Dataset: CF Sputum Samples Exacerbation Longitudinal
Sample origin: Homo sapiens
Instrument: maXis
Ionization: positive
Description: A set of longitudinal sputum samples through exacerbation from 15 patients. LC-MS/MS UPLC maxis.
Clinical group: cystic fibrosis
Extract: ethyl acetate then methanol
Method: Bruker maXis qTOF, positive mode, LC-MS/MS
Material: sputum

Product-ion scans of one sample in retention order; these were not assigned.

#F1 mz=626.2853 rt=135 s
Peak m/z | 624.0438 | 605.8114 | 592.2653 | 567.2289 | 540.9958 | 532.0666 | 515.1534 | 502.3423 | 498.7668 | 471.0676 | 470.2602 | 458.7010 | 444.2016 | 413.2794 | 403.2266 | 403.0348 | 396.2117 | 383.1259 | 379.1672 | 372.9262 | 371.1573 | 353.1452 | 325.1102 | 322.1779 | 322.1481 | 295.1186 | 280.1270 | 263.1415 | 233.9890 | 231.0990 | 215.1210 | 203.0990 | 182.0743 | 162.0517 | 141.0739 | 113.0731
Height | 87 | 53 | 42 | 41 | 40 | 44 | 52 | 56 | 38 | 47 | 43 | 51 | 43 | 37 | 43 | 40 | 61 | 49 | 42 | 44 | 54 | 44 | 39 | 39 | 51 | 50 | 45 | 45 | 49 | 72 | 40 | 100 | 41 | 44 | 44 | 56

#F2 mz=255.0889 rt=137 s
Peak m/z | 252.9518 | 239.9199 | 237.9509 | 236.9493 | 235.9370 | 234.9497 | 232.9270 | 231.9840 | 230.9636 | 230.9294 | 225.0466 | 221.9303 | 221.0992 | 220.0588 | 218.9426 | 213.9224 | 212.9896 | 211.1290 | 209.1067 | 205.9187 | 203.9102 | 200.9289 | 193.9489 | 190.9203 | 182.9346 | 180.9454 | 180.1138 | 173.0844 | 170.0760 | 168.0111 | 167.9183 | 167.0168 | 156.1029 | 154.0928 | 150.0240 | 134.9417
Height | 44 | 28 | 52 | 100 | 32 | 56 | 23 | 22 | 25 | 38 | 22 | 24 | 26 | 22 | 41 | 61 | 24 | 25 | 25 | 27 | 26 | 56 | 25 | 23 | 26 | 23 | 22 | 25 | 33 | 27 | 49 | 22 | 24 | 22 | 22 | 23

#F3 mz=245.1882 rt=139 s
Peak m/z | 230.9243 | 227.1174 | 223.9289 | 222.9408 | 204.9602 | 201.0612 | 196.9203 | 189.0468 | 183.9535 | 182.1333 | 179.8949 | 177.9409 | 170.0708 | 160.0773 | 159.0132 | 156.0794 | 154.0336 | 152.9560 | 146.0605 | 145.0971 | 143.0730 | 134.9648 | 131.0902 | 129.1035 | 128.0569 | 127.0454 | 127.0252 | 126.0358 | 118.0651 | 115.0541 | 110.0671 | 110.0316 | 107.0500 | 103.0562 | 98.0592 | 94.0646
Height | 28 | 24 | 28 | 23 | 23 | 22 | 23 | 23 | 26 | 27 | 30 | 26 | 27 | 22 | 22 | 21 | 25 | 25 | 100 | 22 | 45 | 29 | 22 | 25 | 26 | 21 | 25 | 24 | 44 | 23 | 21 | 21 | 28 | 27 | 25 | 24

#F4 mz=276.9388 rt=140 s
Peak m/z | 268.0618 | 252.9310 | 251.9476 | 242.9535 | 240.9414 | 236.9489 | 232.9550 | 231.9256 | 230.9326 | 230.0994 | 223.9314 | 214.9322 | 211.0798 | 203.9159 | 203.0670 | 200.0663 | 199.0963 | 198.9553 | 194.9146 | 192.0881 | 189.1508 | 186.0806 | 180.9473 | 176.9150 | 173.9363 | 170.9609 | 158.9293 | 152.9546 | 145.1355 | 144.0681 | 136.0769 | 134.9435 | 130.0918 | 120.0818 | 115.0861 | 111.0485
Height | 30 | 35 | 30 | 31 | 36 | 33 | 39 | 37 | 48 | 42 | 36 | 31 | 36 | 31 | 32 | 30 | 30 | 100 | 34 | 34 | 32 | 42 | 79 | 34 | 30 | 35 | 41 | 32 | 33 | 31 | 32 | 83 | 44 | 32 | 39 | 31

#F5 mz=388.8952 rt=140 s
Peak m/z | 386.1235 | 384.1277 | 368.8792 | 346.1738 | 328.8746 | 320.3694 | 312.9154 | 311.9108 | 310.9324 | 299.8988 | 299.8590 | 291.8910 | 285.8654 | 281.8585 | 276.9384 | 276.8887 | 273.0244 | 270.9664 | 263.8846 | 263.0963 | 250.8873 | 249.9079 | 247.9391 | 245.8689 | 240.9290 | 239.9446 | 230.1447 | 221.0519 | 219.9436 | 215.1353 | 187.1089 | 170.9648 | 159.0761 | 149.0251 | 120.0535 | 102.0585
Height | 54 | 55 | 45 | 44 | 56 | 60 | 68 | 48 | 48 | 60 | 72 | 49 | 49 | 43 | 45 | 47 | 54 | 43 | 100 | 49 | 45 | 44 | 61 | 46 | 49 | 49 | 43 | 45 | 46 | 43 | 43 | 45 | 46 | 72 | 48 | 55

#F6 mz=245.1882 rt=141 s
Peak m/z | 237.9388 | 236.9482 | 230.9425 | 225.9492 | 223.9433 | 206.9023 | 205.9130 | 203.9187 | 200.9246 | 198.9587 | 195.1231 | 194.9091 | 191.9502 | 188.0672 | 180.0150 | 170.9284 | 170.9050 | 170.0592 | 160.9035 | 159.0132 | 158.9078 | 154.0311 | 146.0602 | 144.0788 | 143.0740 | 142.0685 | 140.0900 | 138.9287 | 134.9469 | 129.1062 | 128.9570 | 124.0462 | 121.9889 | 118.0674 | 111.9837 | 98.0611
Height | 32 | 28 | 31 | 31 | 26 | 31 | 32 | 25 | 46 | 28 | 30 | 26 | 26 | 33 | 30 | 26 | 25 | 27 | 26 | 33 | 35 | 26 | 100 | 46 | 57 | 26 | 26 | 31 | 29 | 32 | 31 | 29 | 30 | 49 | 28 | 46

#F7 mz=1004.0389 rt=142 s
Peak m/z | 960.4147 | 948.7197 | 946.0259 | 945.7429 | 945.0302 | 944.9875 | 943.9977 | 942.2635 | 901.5798 | 883.1678 | 861.4317 | 851.6348 | 841.6341 | 827.6912 | 825.5969 | 774.2907 | 772.7962 | 760.3432 | 686.7062 | 684.8508 | 541.0329 | 517.5503 | 173.0372
Height | 10 | 5 | 20 | 7 | 39 | 26 | 100 | 22 | 6 | 26 | 26 | 5 | 23 | 15 | 20 | 23 | 22 | 21 | 7 | 21 | 29 | 20 | 22

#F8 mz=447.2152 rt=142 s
Peak m/z | 414.6967 | 378.8652 | 376.8914 | 374.1339 | 373.1645 | 367.1934 | 365.8652 | 342.6956 | 340.6906 | 336.9211 | 331.2211 | 330.9283 | 326.1841 | 316.1154 | 315.1173 | 298.0730 | 246.0281 | 245.0838 | 244.0933 | 243.1357 | 241.0804 | 233.1465 | 233.0978 | 215.1373 | 203.1023 | 201.1280 | 185.1662 | 174.0955 | 172.1144 | 171.0747 | 161.0917 | 159.0785 | 155.0826 | 133.0595 | 127.0890 | 116.0682
Height | 38 | 36 | 42 | 58 | 40 | 33 | 43 | 33 | 34 | 53 | 35 | 36 | 44 | 41 | 37 | 41 | 39 | 36 | 93 | 100 | 39 | 40 | 36 | 40 | 58 | 56 | 39 | 42 | 38 | 35 | 46 | 36 | 36 | 39 | 34 | 36

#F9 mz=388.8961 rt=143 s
Peak m/z | 368.3820 | 350.8749 | 349.9026 | 329.8939 | 328.9251 | 323.8877 | 320.8861 | 312.8487 | 310.9113 | 306.3486 | 301.9200 | 298.8914 | 281.9052 | 276.9285 | 276.8927 | 271.1335 | 270.1120 | 260.9218 | 251.9097 | 251.0481 | 249.7600 | 242.9163 | 230.1397 | 225.8864 | 218.1351 | 212.9286 | 210.1642 | 207.9858 | 159.0785 | 157.0567 | 143.1153 | 140.0475 | 132.1048 | 120.0808 | 115.0626 | 110.0743
Height | 59 | 100 | 60 | 60 | 52 | 59 | 58 | 65 | 91 | 54 | 56 | 69 | 68 | 60 | 56 | 54 | 65 | 56 | 60 | 56 | 61 | 54 | 68 | 76 | 53 | 53 | 68 | 54 | 57 | 64 | 52 | 56 | 53 | 63 | 53 | 59

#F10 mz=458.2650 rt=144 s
Peak m/z | 456.4532 | 453.2444 | 448.7053 | 435.7483 | 422.3224 | 417.0141 | 414.8385 | 411.8403 | 396.0414 | 395.6534 | 395.1428 | 391.2006 | 374.6769 | 372.1349 | 371.6782 | 368.0573 | 364.0782 | 359.8904 | 358.8642 | 323.9092 | 312.9289 | 274.1440 | 271.1816 | 256.1653 | 248.0613 | 219.0208 | 205.1113 | 204.1078 | 203.1042 | 201.1290 | 201.0866 | 196.9064 | 189.0905 | 185.1289 | 157.1313 | 138.0177
Height | 24 | 30 | 31 | 26 | 28 | 28 | 26 | 26 | 25 | 27 | 24 | 25 | 23 | 28 | 25 | 33 | 33 | 23 | 28 | 27 | 28 | 81 | 24 | 41 | 24 | 28 | 29 | 24 | 100 | 24 | 24 | 24 | 28 | 23 | 25 | 29

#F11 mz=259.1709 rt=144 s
Peak m/z | 254.9599 | 242.9435 | 238.9544 | 236.9475 | 234.9430 | 230.9304 | 226.9345 | 226.1076 | 219.9171 | 218.9501 | 212.9199 | 209.1074 | 208.9254 | 200.9250 | 193.9850 | 185.1106 | 182.9715 | 176.9467 | 170.0397 | 168.0812 | 165.1036 | 159.0895 | 159.0796 | 159.0706 | 156.0781 | 154.0879 | 133.9819 | 130.0913 | 129.1005 | 127.1060 | 124.9744 | 121.9955 | 115.9702 | 115.0840 | 106.9612 | 91.0547
Height | 56 | 47 | 59 | 100 | 90 | 51 | 38 | 40 | 40 | 37 | 69 | 38 | 37 | 35 | 40 | 39 | 36 | 39 | 40 | 38 | 39 | 61 | 37 | 44 | 38 | 38 | 38 | 39 | 60 | 46 | 75 | 39 | 43 | 36 | 47 | 35

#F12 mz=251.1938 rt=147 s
Peak m/z | 239.9353 | 238.0770 | 234.9450 | 232.9247 | 230.9293 | 224.9033 | 223.0715 | 222.9259 | 216.9335 | 215.9332 | 214.9488 | 214.9225 | 209.1355 | 208.1437 | 201.1225 | 198.9896 | 198.9272 | 191.9309 | 190.1292 | 187.1525 | 184.9320 | 184.1201 | 181.1061 | 176.8964 | 175.1274 | 172.9639 | 162.9394 | 147.1118 | 147.0068 | 130.1048 | 129.1007 | 127.0920 | 120.0796 | 116.9619 | 110.0587 | 96.0866
Height | 15 | 15 | 65 | 14 | 15 | 15 | 17 | 20 | 21 | 16 | 15 | 14 | 17 | 16 | 21 | 15 | 18 | 14 | 16 | 17 | 16 | 15 | 15 | 16 | 16 | 30 | 16 | 29 | 14 | 24 | 100 | 20 | 16 | 14 | 14 | 15

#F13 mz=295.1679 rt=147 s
Peak m/z | 288.9086 | 281.1005 | 269.9225 | 261.0118 | 260.9068 | 251.9161 | 250.9093 | 241.1237 | 239.1491 | 232.0975 | 228.9567 | 220.9099 | 212.9228 | 188.0684 | 185.9021 | 183.9346 | 182.0840 | 167.1249 | 164.0925 | 161.0450 | 158.9240 | 147.0473 | 140.0774 | 137.0803 | 136.0750 | 134.9463 | 132.0147 | 127.0835 | 123.0458 | 120.9733 | 120.0820 | 119.0598 | 111.0150 | 103.0552 | 95.0496 | 91.0680
Height | 16 | 17 | 36 | 16 | 16 | 16 | 16 | 15 | 16 | 16 | 16 | 17 | 16 | 16 | 17 | 15 | 17 | 17 | 27 | 16 | 16 | 15 | 15 | 48 | 100 | 19 | 17 | 22 | 33 | 20 | 47 | 18 | 15 | 15 | 17 | 15

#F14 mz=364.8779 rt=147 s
Peak m/z | 341.9187 | 316.1160 | 315.8932 | 315.2002 | 308.1871 | 305.8600 | 304.1233 | 298.6884 | 288.9029 | 280.8737 | 277.1206 | 276.1772 | 254.8845 | 250.1313 | 248.1585 | 247.0812 | 245.1792 | 244.1677 | 243.1583 | 227.1050 | 226.1526 | 225.1840 | 225.1153 | 219.0823 | 212.1365 | 200.1376 | 171.0787 | 166.0845 | 159.1148 | 154.0508 | 147.1106 | 139.0789 | 130.1104 | 129.1033 | 114.0848 | 110.0712
Height | 33 | 38 | 51 | 49 | 38 | 38 | 33 | 40 | 41 | 34 | 33 | 34 | 37 | 36 | 39 | 42 | 46 | 83 | 35 | 100 | 74 | 34 | 41 | 67 | 33 | 32 | 63 | 33 | 100 | 33 | 32 | 33 | 39 | 46 | 34 | 81

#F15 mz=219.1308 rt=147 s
Peak m/z | 212.9160 | 209.0491 | 207.0454 | 199.9946 | 197.1047 | 197.0684 | 189.0167 | 185.9944 | 183.9238 | 181.9856 | 179.0816 | 177.9303 | 176.9865 | 166.0640 | 162.9376 | 162.1053 | 162.0264 | 154.9934 | 154.0879 | 153.0964 | 153.0299 | 152.9536 | 144.9270 | 141.9547 | 141.0314 | 137.0840 | 136.0769 | 134.9427 | 122.0197 | 120.0826 | 113.9642 | 113.0668 | 111.9859 | 110.0746 | 101.9507 | 98.9743
Height | 35 | 37 | 33 | 29 | 26 | 31 | 30 | 24 | 22 | 27 | 29 | 24 | 26 | 23 | 29 | 37 | 25 | 24 | 25 | 24 | 29 | 48 | 26 | 30 | 34 | 26 | 26 | 29 | 26 | 33 | 26 | 39 | 24 | 100 | 34 | 23

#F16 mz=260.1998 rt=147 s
Peak m/z | 255.0338 | 254.9623 | 251.9192 | 242.9628 | 236.9456 | 234.9381 | 231.9477 | 224.1736 | 222.9378 | 218.9324 | 216.9434 | 215.0860 | 210.9293 | 210.0632 | 202.9252 | 201.9427 | 200.9255 | 189.9124 | 186.9262 | 172.9744 | 168.8557 | 165.9435 | 163.9637 | 157.1009 | 155.9264 | 147.1154 | 142.9853 | 135.9745 | 134.9764 | 129.1031 | 124.9744 | 115.9671 | 113.0033 | 112.0849 | 110.0733 | 103.0562
Height | 54 | 50 | 48 | 47 | 74 | 67 | 52 | 54 | 52 | 78 | 48 | 60 | 55 | 50 | 70 | 50 | 61 | 60 | 53 | 54 | 55 | 49 | 54 | 60 | 48 | 53 | 57 | 55 | 50 | 58 | 100 | 57 | 72 | 59 | 94 | 50

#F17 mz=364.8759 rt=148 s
Peak m/z | 355.9032 | 341.8782 | 333.3907 | 332.1998 | 330.4067 | 326.0547 | 323.8775 | 320.8883 | 315.2006 | 308.9143 | 306.8679 | 298.8983 | 285.1222 | 282.0155 | 275.0835 | 269.1218 | 265.1690 | 248.1585 | 244.1649 | 236.1371 | 227.1035 | 226.1546 | 219.0796 | 210.1027 | 207.1342 | 200.1395 | 199.1077 | 198.1259 | 180.1103 | 172.1117 | 171.0764 | 170.1279 | 159.0570 | 155.1132 | 147.1155 | 129.1047
Height | 31 | 25 | 24 | 45 | 29 | 25 | 33 | 27 | 60 | 25 | 29 | 24 | 25 | 28 | 25 | 25 | 24 | 23 | 78 | 28 | 51 | 35 | 38 | 25 | 24 | 25 | 100 | 24 | 43 | 28 | 35 | 24 | 37 | 27 | 32 | 39

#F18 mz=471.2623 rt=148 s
Peak m/z | 457.1082 | 446.8543 | 446.0617 | 428.8409 | 397.1194 | 395.4594 | 385.8264 | 379.1434 | 378.3727 | 369.9153 | 356.8349 | 353.9647 | 334.8531 | 333.3579 | 330.3307 | 328.0450 | 325.1138 | 308.0928 | 306.1049 | 301.9131 | 283.1429 | 279.1253 | 232.1265 | 229.1379 | 221.1229 | 215.1390 | 212.1017 | 198.0838 | 187.0871 | 186.0897 | 183.1096 | 171.0715 | 157.0742 | 129.0654 | 110.0900 | 101.0697
Height | 24 | 29 | 28 | 23 | 22 | 24 | 26 | 26 | 26 | 24 | 27 | 25 | 23 | 24 | 26 | 22 | 22 | 28 | 28 | 26 | 23 | 27 | 22 | 25 | 23 | 100 | 23 | 26 | 23 | 92 | 44 | 23 | 25 | 70 | 26 | 23

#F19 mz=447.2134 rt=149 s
Peak m/z | 433.8518 | 422.3796 | 387.8618 | 367.3780 | 333.9796 | 332.9983 | 329.9691 | 326.0511 | 305.0785 | 296.9368 | 293.3400 | 275.0571 | 270.0974 | 269.1120 | 267.9250 | 256.0806 | 247.0562 | 245.0789 | 229.1012 | 217.0859 | 215.1385 | 215.1093 | 203.1635 | 203.1073 | 199.1384 | 199.0774 | 173.1253 | 173.1001 | 171.1161 | 154.0508 | 151.0887 | 130.0986 | 129.1029 | 129.0686 | 116.0318 | 101.0711
Height | 28 | 27 | 29 | 33 | 30 | 34 | 31 | 32 | 27 | 32 | 30 | 32 | 28 | 27 | 30 | 29 | 27 | 100 | 27 | 64 | 59 | 27 | 27 | 28 | 31 | 30 | 33 | 35 | 28 | 42 | 28 | 31 | 27 | 28 | 27 | 28

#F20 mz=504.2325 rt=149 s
Peak m/z | 415.8160 | 394.8462 | 387.8540 | 385.9241 | 350.2080 | 347.0976 | 342.3752 | 331.8698 | 328.1171 | 325.9684 | 314.0988 | 299.0738 | 280.0204 | 272.1470 | 268.0879 | 267.0884 | 256.1315 | 244.0901 | 243.1344 | 242.1539 | 228.0978 | 217.0812 | 216.1011 | 215.1940 | 205.0856 | 202.1181 | 199.0823 | 197.1330 | 189.0825 | 181.0686 | 169.0730 | 133.0599 | 132.1014 | 129.1007 | 115.0914 | 115.0520
Height | 33 | 38 | 40 | 37 | 33 | 33 | 36 | 32 | 48 | 36 | 31 | 33 | 37 | 38 | 32 | 33 | 31 | 45 | 100 | 59 | 75 | 61 | 54 | 33 | 34 | 65 | 43 | 50 | 34 | 34 | 34 | 37 | 33 | 52 | 40 | 36

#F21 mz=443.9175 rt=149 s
Peak m/z | 442.2796 | 432.2325 | 426.2373 | 389.3487 | 389.2226 | 386.9295 | 385.1660 | 383.6637 | 376.3777 | 368.6953 | 367.7024 | 360.7404 | 354.0621 | 344.1340 | 343.9014 | 343.8223 | 335.3741 | 332.8567 | 316.1160 | 306.8574 | 298.8845 | 298.1108 | 296.1965 | 287.1556 | 271.0974 | 246.1483 | 244.0944 | 240.1357 | 230.1160 | 217.0850 | 203.1403 | 203.1039 | 186.1410 | 133.0608 | 129.1010 | 113.0716
Height | 56 | 57 | 87 | 54 | 70 | 53 | 54 | 56 | 56 | 52 | 60 | 55 | 52 | 60 | 57 | 52 | 56 | 72 | 68 | 61 | 54 | 70 | 57 | 56 | 63 | 56 | 100 | 57 | 93 | 59 | 69 | 81 | 58 | 60 | 53 | 92

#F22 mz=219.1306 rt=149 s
Peak m/z | 209.1058 | 207.1364 | 195.0925 | 194.9452 | 194.9063 | 194.0653 | 180.9615 | 180.9434 | 178.9778 | 177.9993 | 174.9378 | 170.9642 | 165.0576 | 162.9371 | 162.1048 | 162.0036 | 160.9894 | 160.9137 | 159.9784 | 157.0293 | 154.9909 | 154.0558 | 152.9536 | 152.9314 | 152.0050 | 146.9562 | 140.0075 | 135.9469 | 134.9429 | 132.0376 | 130.9695 | 120.0806 | 115.0879 | 110.0728 | 102.0143 | 101.9502
Height | 30 | 28 | 25 | 16 | 17 | 17 | 19 | 20 | 16 | 18 | 18 | 18 | 23 | 20 | 22 | 19 | 16 | 19 | 21 | 19 | 17 | 17 | 42 | 17 | 17 | 16 | 20 | 15 | 25 | 17 | 15 | 22 | 23 | 100 | 20 | 22

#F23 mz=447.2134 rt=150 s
Peak m/z | 436.2760 | 429.1513 | 396.0216 | 390.1070 | 388.8776 | 365.0206 | 344.0195 | 334.1142 | 332.0801 | 328.8313 | 327.8828 | 319.1380 | 293.1331 | 290.1311 | 289.1353 | 269.1186 | 267.3194 | 254.1225 | 245.0796 | 227.0844 | 220.0824 | 217.0855 | 207.0082 | 199.0728 | 183.0800 | 172.1101 | 171.1236 | 159.0755 | 145.0612 | 137.0794 | 133.0618 | 132.1065 | 129.1035 | 128.0726 | 102.0585 | 96.0866
Height | 20 | 24 | 20 | 20 | 25 | 19 | 25 | 18 | 20 | 21 | 19 | 19 | 24 | 20 | 19 | 21 | 26 | 20 | 37 | 19 | 23 | 100 | 18 | 27 | 20 | 19 | 19 | 30 | 20 | 19 | 20 | 37 | 32 | 19 | 19 | 21

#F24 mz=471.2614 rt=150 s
Peak m/z | 446.0197 | 438.2361 | 430.9012 | 407.8676 | 396.9053 | 387.8226 | 385.4121 | 382.4406 | 378.8335 | 374.1686 | 366.9166 | 356.1247 | 354.3093 | 344.3408 | 335.1190 | 330.9242 | 326.2128 | 320.9003 | 280.2203 | 244.1338 | 240.1412 | 229.1389 | 216.1454 | 216.0619 | 215.1400 | 202.0332 | 201.0246 | 198.1249 | 193.0022 | 186.0883 | 155.0860 | 144.0609 | 129.1062 | 129.0674 | 118.9787 | 104.0506
Height | 28 | 24 | 26 | 27 | 26 | 26 | 24 | 28 | 25 | 26 | 28 | 28 | 28 | 28 | 29 | 43 | 25 | 25 | 26 | 48 | 25 | 63 | 38 | 26 | 100 | 24 | 24 | 24 | 30 | 91 | 43 | 26 | 56 | 49 | 24 | 25

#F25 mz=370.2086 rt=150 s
Peak m/z | 366.9242 | 354.8904 | 354.1819 | 318.0084 | 315.2006 | 314.1822 | 310.8867 | 307.1608 | 300.9076 | 299.9052 | 289.0642 | 287.0949 | 283.1128 | 278.0955 | 273.1099 | 271.0887 | 260.1894 | 255.9914 | 253.1399 | 251.0828 | 248.9458 | 245.1610 | 244.1687 | 244.0747 | 227.0994 | 222.8754 | 207.1256 | 199.1125 | 159.1140 | 157.0966 | 142.0566 | 136.0792 | 136.0638 | 129.1021 | 123.0927 | 104.0567
Height | 37 | 73 | 43 | 43 | 54 | 39 | 44 | 39 | 63 | 36 | 32 | 35 | 35 | 40 | 33 | 35 | 33 | 34 | 42 | 34 | 33 | 34 | 69 | 33 | 42 | 36 | 35 | 84 | 41 | 33 | 34 | 50 | 33 | 100 | 35 | 32

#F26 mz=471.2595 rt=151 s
Peak m/z | 447.0416 | 415.1669 | 394.1465 | 391.8976 | 390.8739 | 377.6839 | 364.8654 | 364.6633 | 351.9606 | 327.0149 | 322.1208 | 322.0029 | 321.1927 | 318.1068 | 317.3876 | 297.1323 | 286.8960 | 264.0786 | 249.1094 | 229.1284 | 228.1112 | 226.1556 | 219.0532 | 215.1399 | 212.0959 | 199.0738 | 198.0894 | 197.1270 | 187.0921 | 186.0882 | 184.0615 | 157.0917 | 155.0840 | 129.1024 | 129.0665 | 122.0658
Height | 12 | 12 | 13 | 12 | 11 | 13 | 14 | 12 | 14 | 12 | 12 | 12 | 12 | 12 | 12 | 12 | 12 | 14 | 12 | 29 | 15 | 14 | 15 | 100 | 16 | 13 | 13 | 13 | 13 | 58 | 11 | 18 | 20 | 15 | 27 | 12

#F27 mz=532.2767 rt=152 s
Peak m/z | 485.2807 | 474.7073 | 417.4612 | 408.0124 | 396.1523 | 388.6736 | 351.6620 | 349.0320 | 324.0346 | 323.1718 | 323.1432 | 322.1494 | 321.1642 | 312.1794 | 299.1564 | 290.1209 | 284.9643 | 270.1331 | 269.1265 | 256.0965 | 247.1313 | 244.1027 | 224.1101 | 222.1243 | 201.1600 | 199.1104 | 193.1128 | 187.1116 | 174.0860 | 173.0952 | 158.0935 | 155.0802 | 129.0995 | 129.0663 | 113.0583 | 102.0545
Height | 44 | 44 | 48 | 44 | 48 | 53 | 47 | 45 | 44 | 45 | 50 | 46 | 43 | 55 | 45 | 47 | 47 | 43 | 42 | 57 | 91 | 49 | 43 | 43 | 52 | 43 | 55 | 47 | 43 | 42 | 43 | 100 | 53 | 56 | 47 | 44

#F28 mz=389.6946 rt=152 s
Peak m/z | 383.6871 | 374.6962 | 370.8795 | 368.1986 | 367.1378 | 366.8709 | 366.1469 | 364.4011 | 356.1451 | 355.1841 | 354.6733 | 354.1726 | 345.6974 | 344.8395 | 337.1842 | 330.8988 | 312.9105 | 300.9080 | 300.1279 | 298.6850 | 295.1033 | 294.9028 | 285.1625 | 267.1099 | 239.9322 | 231.1028 | 230.1427 | 229.1569 | 215.1396 | 189.1273 | 169.0989 | 149.0286 | 133.9679 | 133.0623 | 116.0730 | 112.0828
Height | 31 | 33 | 31 | 36 | 33 | 31 | 33 | 35 | 39 | 53 | 45 | 42 | 35 | 30 | 31 | 36 | 51 | 57 | 34 | 33 | 53 | 33 | 48 | 39 | 35 | 29 | 59 | 61 | 100 | 38 | 43 | 58 | 29 | 86 | 31 | 38

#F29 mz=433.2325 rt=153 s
Peak m/z | 408.1468 | 379.1163 | 366.1469 | 353.6989 | 352.8647 | 342.1800 | 332.1164 | 330.1101 | 323.1074 | 314.0565 | 280.8436 | 270.8648 | 254.8750 | 243.1357 | 237.1372 | 233.1592 | 217.0831 | 215.1405 | 209.0923 | 203.1436 | 203.1014 | 201.1257 | 197.1301 | 189.0864 | 175.1011 | 173.0924 | 166.0571 | 156.0756 | 145.0984 | 143.1171 | 132.1032 | 130.0918 | 129.1024 | 113.0742 | 110.0724 | 93.0482
Height | 32 | 29 | 29 | 25 | 25 | 25 | 29 | 27 | 27 | 31 | 29 | 26 | 28 | 42 | 42 | 50 | 41 | 30 | 38 | 26 | 58 | 56 | 29 | 45 | 26 | 98 | 48 | 32 | 100 | 40 | 54 | 26 | 31 | 27 | 63 | 26

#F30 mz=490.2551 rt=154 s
Peak m/z | 490.2506 | 488.1742 | 479.5631 | 473.2232 | 456.2224 | 441.9268 | 439.2658 | 371.1921 | 371.1678 | 359.1587 | 353.1854 | 344.2226 | 342.1361 | 331.1706 | 261.1450 | 257.1613 | 254.1510 | 251.1017 | 244.1306 | 244.1013 | 243.1367 | 243.1122 | 241.0845 | 231.1180 | 230.1155 | 226.1219 | 213.0877 | 212.1084 | 207.0913 | 202.1207 | 195.0774 | 173.0944 | 145.0986 | 132.1037 | 129.1027 | 119.0833
Height | 18 | 9 | 11 | 10 | 10 | 10 | 10 | 10 | 9 | 47 | 9 | 9 | 16 | 13 | 17 | 9 | 9 | 10 | 26 | 12 | 11 | 19 | 11 | 19 | 100 | 13 | 12 | 12 | 9 | 15 | 25 | 34 | 19 | 9 | 17 | 36

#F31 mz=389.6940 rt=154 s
Peak m/z | 377.2392 | 370.8832 | 360.9084 | 360.0603 | 354.1764 | 338.1463 | 334.1913 | 328.1044 | 323.1002 | 322.1851 | 310.9099 | 307.1649 | 297.1511 | 296.8972 | 296.0800 | 294.1040 | 284.1820 | 276.0019 | 260.0963 | 254.1486 | 253.1336 | 251.1458 | 242.1972 | 242.1061 | 239.1437 | 235.0343 | 230.1351 | 229.1571 | 215.1412 | 212.1295 | 156.0771 | 136.0514 | 133.0641 | 132.0993 | 110.0719 | 102.0543
Height | 43 | 51 | 41 | 41 | 71 | 49 | 42 | 49 | 39 | 46 | 42 | 93 | 39 | 41 | 39 | 46 | 41 | 45 | 38 | 40 | 42 | 51 | 43 | 44 | 38 | 43 | 39 | 59 | 100 | 40 | 43 | 50 | 41 | 47 | 47 | 48

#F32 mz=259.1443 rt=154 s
Peak m/z | 244.1629 | 240.0679 | 239.9569 | 236.9497 | 225.1785 | 224.1071 | 221.9345 | 218.9354 | 209.1317 | 200.9293 | 200.0768 | 198.9186 | 182.1145 | 181.1061 | 176.9732 | 170.0627 | 159.0923 | 152.9536 | 147.1140 | 146.0312 | 143.0863 | 142.0650 | 139.1000 | 134.9417 | 133.9785 | 132.0800 | 130.0837 | 130.0651 | 129.1027 | 124.0883 | 124.0661 | 122.0746 | 120.0829 | 110.0718 | 106.0250 | 102.0577
Height | 48 | 44 | 44 | 73 | 38 | 43 | 40 | 52 | 39 | 93 | 39 | 48 | 44 | 38 | 37 | 100 | 61 | 39 | 42 | 40 | 40 | 40 | 36 | 72 | 66 | 97 | 59 | 42 | 48 | 40 | 40 | 38 | 71 | 71 | 47 | 40

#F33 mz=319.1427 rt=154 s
Peak m/z | 293.1321 | 285.0913 | 280.9270 | 266.8965 | 261.1122 | 260.1039 | 243.0788 | 239.1136 | 239.0822 | 238.1936 | 234.0773 | 233.9332 | 233.8985 | 233.0523 | 228.8874 | 222.7595 | 212.1004 | 199.0879 | 198.0923 | 197.1019 | 189.0726 | 188.0715 | 179.0790 | 177.0871 | 168.0748 | 159.1100 | 140.1135 | 136.0777 | 135.0412 | 130.0866 | 130.0665 | 129.1013 | 126.0581 | 120.0827 | 114.0530 | 110.0709
Height | 22 | 37 | 22 | 24 | 27 | 34 | 47 | 21 | 28 | 23 | 23 | 22 | 24 | 28 | 26 | 22 | 22 | 22 | 22 | 21 | 32 | 100 | 21 | 22 | 23 | 21 | 23 | 36 | 27 | 35 | 49 | 40 | 22 | 38 | 21 | 59

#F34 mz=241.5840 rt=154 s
Peak m/z | 223.0388 | 217.0929 | 215.0947 | 214.0802 | 210.1296 | 207.0112 | 197.0069 | 193.0806 | 191.0771 | 186.0809 | 185.1025 | 182.0689 | 178.1294 | 177.0783 | 175.0774 | 168.0712 | 166.9345 | 166.0460 | 164.0721 | 162.0137 | 159.0684 | 158.1110 | 157.0468 | 155.9190 | 154.0187 | 147.1154 | 145.0335 | 124.0218 | 120.0790 | 115.0769 | 111.0737 | 110.0717 | 103.0562 | 69.9325
Height | 44 | 42 | 49 | 42 | 53 | 44 | 45 | 49 | 50 | 44 | 43 | 47 | 42 | 100 | 43 | 46 | 51 | 58 | 41 | 44 | 47 | 42 | 54 | 42 | 43 | 67 | 49 | 46 | 77 | 46 | 44 | 67 | 42 | 53

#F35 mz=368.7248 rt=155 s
Peak m/z | 355.2036 | 340.2425 | 325.1874 | 324.2133 | 324.1528 | 323.2113 | 298.0548 | 280.1493 | 275.1660 | 258.1456 | 254.1567 | 254.0559 | 248.1344 | 246.1717 | 245.1717 | 244.1680 | 243.1552 | 235.1606 | 227.1551 | 227.1052 | 226.1578 | 214.1346 | 211.1376 | 209.1312 | 199.1117 | 187.1072 | 182.0787 | 169.0985 | 157.0924 | 147.1148 | 141.1043 | 136.0791 | 131.0841 | 130.0889 | 129.1030 | 120.0807
Height | 10 | 14 | 10 | 6 | 8 | 17 | 9 | 7 | 8 | 9 | 8 | 6 | 9 | 6 | 15 | 53 | 7 | 13 | 14 | 11 | 87 | 9 | 6 | 8 | 9 | 7 | 6 | 15 | 9 | 21 | 9 | 8 | 14 | 7 | 100 | 9

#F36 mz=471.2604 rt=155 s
Peak m/z | 405.1992 | 405.0430 | 392.2050 | 380.1400 | 374.8734 | 359.8375 | 326.1895 | 304.1164 | 300.0624 | 288.1108 | 275.1356 | 256.1291 | 240.1054 | 229.1282 | 228.1052 | 226.1241 | 225.1302 | 222.1214 | 216.1435 | 215.1413 | 214.1185 | 212.1053 | 208.1268 | 187.0959 | 186.0875 | 166.0922 | 166.0589 | 159.1011 | 141.0664 | 133.0618 | 129.1038 | 129.0650 | 127.0864 | 118.0881 | 110.0725 | 101.0727
Height | 7 | 7 | 8 | 7 | 7 | 7 | 8 | 8 | 7 | 7 | 6 | 9 | 7 | 12 | 7 | 10 | 7 | 8 | 16 | 100 | 7 | 15 | 6 | 9 | 40 | 6 | 6 | 6 | 9 | 7 | 11 | 24 | 9 | 6 | 14 | 8

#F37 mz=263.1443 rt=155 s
Peak m/z | 240.9537 | 217.1105 | 215.0159 | 196.0388 | 189.0741 | 188.0706 | 185.9266 | 177.1056 | 177.0818 | 175.1290 | 170.0632 | 167.0503 | 165.9717 | 164.0364 | 159.0920 | 154.9414 | 152.9560 | 148.0438 | 147.0668 | 146.0600 | 145.0468 | 144.0832 | 140.0041 | 136.0792 | 136.0583 | 133.0595 | 130.0646 | 129.1030 | 128.1177 | 120.0790 | 119.0742 | 118.0663 | 111.0918 | 110.0744 | 109.9877 | 103.0602
Height | 15 | 16 | 17 | 16 | 23 | 37 | 16 | 15 | 15 | 17 | 45 | 16 | 15 | 17 | 18 | 16 | 25 | 16 | 26 | 100 | 18 | 29 | 24 | 17 | 17 | 16 | 23 | 28 | 17 | 27 | 20 | 21 | 17 | 15 | 17 | 15

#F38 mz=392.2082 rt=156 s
Peak m/z | 378.1461 | 370.1833 | 356.1880 | 356.1502 | 355.6716 | 355.1848 | 354.6703 | 354.1780 | 345.6645 | 339.1553 | 338.1497 | 328.1532 | 322.1909 | 307.1673 | 290.0599 | 281.1258 | 267.1134 | 264.0984 | 253.1316 | 249.0993 | 244.1727 | 239.1157 | 234.1099 | 230.1393 | 227.1028 | 221.1088 | 217.0827 | 216.1434 | 215.1413 | 199.1096 | 173.0948 | 169.0970 | 149.0258 | 141.1036 | 133.0625 | 102.0573
Height | 29 | 16 | 17 | 20 | 21 | 19 | 58 | 28 | 19 | 18 | 73 | 17 | 16 | 23 | 14 | 40 | 25 | 23 | 15 | 16 | 15 | 17 | 16 | 19 | 26 | 22 | 25 | 39 | 100 | 19 | 21 | 16 | 16 | 27 | 95 | 15

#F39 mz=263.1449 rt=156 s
Peak m/z | 254.9608 | 235.9635 | 234.9515 | 222.9408 | 205.0372 | 204.0921 | 200.9249 | 195.0981 | 188.0708 | 182.0850 | 172.1221 | 171.0599 | 170.0604 | 168.0102 | 159.0926 | 154.9439 | 154.0632 | 148.0850 | 146.0620 | 144.0813 | 143.0750 | 136.0491 | 132.0823 | 129.1035 | 124.9744 | 120.0826 | 120.0622 | 118.0673 | 117.0566 | 116.0103 | 115.1203 | 114.0562 | 110.0710 | 104.0520 | 97.9919 | 97.0685
Height | 35 | 22 | 54 | 25 | 37 | 23 | 22 | 23 | 52 | 23 | 23 | 23 | 79 | 23 | 100 | 22 | 29 | 23 | 94 | 44 | 34 | 24 | 69 | 38 | 21 | 77 | 21 | 44 | 21 | 26 | 22 | 22 | 38 | 32 | 37 | 22

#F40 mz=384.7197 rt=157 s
Peak m/z | 369.1854 | 365.1575 | 358.2133 | 341.1931 | 334.1931 | 326.1986 | 325.1895 | 313.1888 | 288.1378 | 256.1284 | 245.1709 | 244.1683 | 241.1427 | 240.1334 | 229.1556 | 226.1567 | 226.1175 | 215.1419 | 211.1464 | 197.1374 | 185.0565 | 183.1497 | 183.0783 | 182.0830 | 173.0940 | 159.1111 | 155.0818 | 147.1138 | 136.0627 | 130.0866 | 129.1024 | 127.0852 | 120.0799 | 119.0821 | 110.0744 | 102.0542
Height | 34 | 15 | 24 | 25 | 16 | 15 | 60 | 15 | 14 | 15 | 33 | 100 | 19 | 24 | 21 | 27 | 18 | 17 | 30 | 17 | 14 | 30 | 49 | 30 | 78 | 16 | 74 | 15 | 17 | 28 | 74 | 21 | 18 | 19 | 18 | 34
